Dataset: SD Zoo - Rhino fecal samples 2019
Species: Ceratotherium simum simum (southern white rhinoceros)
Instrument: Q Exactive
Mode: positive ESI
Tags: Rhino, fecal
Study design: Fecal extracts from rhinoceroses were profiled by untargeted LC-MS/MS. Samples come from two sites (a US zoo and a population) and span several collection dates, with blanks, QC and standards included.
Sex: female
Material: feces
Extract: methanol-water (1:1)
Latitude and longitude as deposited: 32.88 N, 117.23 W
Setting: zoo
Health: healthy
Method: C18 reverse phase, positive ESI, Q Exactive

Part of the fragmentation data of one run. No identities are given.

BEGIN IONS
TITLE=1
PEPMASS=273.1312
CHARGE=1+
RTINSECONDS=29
273.1303 100
229.1305 5
151.0624 6
128.0708 6
123.0755 5
117.0821 5
110.0606 5
99.9249 5
END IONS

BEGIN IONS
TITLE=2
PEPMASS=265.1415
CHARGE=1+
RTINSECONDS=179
265.1416 100
247.0761 12
190.7784 7
121.1243 7
END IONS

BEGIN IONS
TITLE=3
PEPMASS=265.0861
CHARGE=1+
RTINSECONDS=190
265.0839 54
247.0758 100
237.0910 18
223.0769 6
121.0282 4
END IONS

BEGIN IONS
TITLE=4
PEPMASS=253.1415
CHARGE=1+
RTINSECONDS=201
253.1412 100
235.0710 11
225.0908 8
207.0798 7
154.1940 6
107.0491 6
97.0649 15
68.9524 5
66.9155 4
66.8964 6
END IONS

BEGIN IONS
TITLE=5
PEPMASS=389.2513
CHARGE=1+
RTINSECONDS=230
389.2505 100
282.8051 5
104.0709 5
END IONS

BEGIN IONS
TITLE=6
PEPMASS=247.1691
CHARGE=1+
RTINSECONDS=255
247.1694 100
229.1591 26
228.2319 13
212.0333 17
211.1486 33
149.0963 27
145.1011 15
135.0804 17
131.0854 14
124.0867 37
121.1011 15
119.0854 14
106.0866 26
95.0855 16
91.0541 26
88.0758 43
81.9206 11
81.0700 12
70.0657 12
59.0621 12
END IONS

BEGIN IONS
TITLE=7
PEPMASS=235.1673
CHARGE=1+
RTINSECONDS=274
235.1674 100
189.0445 10
121.1012 15
109.0648 7
107.0861 7
93.0697 9
84.9599 14
79.0542 6
69.0705 9
61.9112 5
58.9763 6
END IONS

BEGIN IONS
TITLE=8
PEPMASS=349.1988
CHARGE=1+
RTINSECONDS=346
349.1993 100
80.1108 5
54.8976 6
END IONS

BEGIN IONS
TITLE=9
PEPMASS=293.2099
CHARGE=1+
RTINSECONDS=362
293.2098 100
125.1415 7
95.0855 8
81.0699 6
END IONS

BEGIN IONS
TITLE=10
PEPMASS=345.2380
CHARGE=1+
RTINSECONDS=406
345.2379 100
339.9465 6
123.0421 7
76.0395 33
57.0704 10
END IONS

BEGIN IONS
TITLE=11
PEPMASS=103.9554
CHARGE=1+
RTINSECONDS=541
78.0662 5
62.9295 100
58.0655 15
END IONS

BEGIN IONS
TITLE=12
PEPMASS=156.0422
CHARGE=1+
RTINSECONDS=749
156.0424 80
132.9759 5
132.9589 5
131.9743 27
130.0636 9
115.9641 15
114.9654 13
113.9638 100
90.9477 21
82.0813 4
77.9596 3
74.0968 15
73.9379 5
72.9375 64
68.9687 4
64.0246 4
63.9450 4
53.9398 4
END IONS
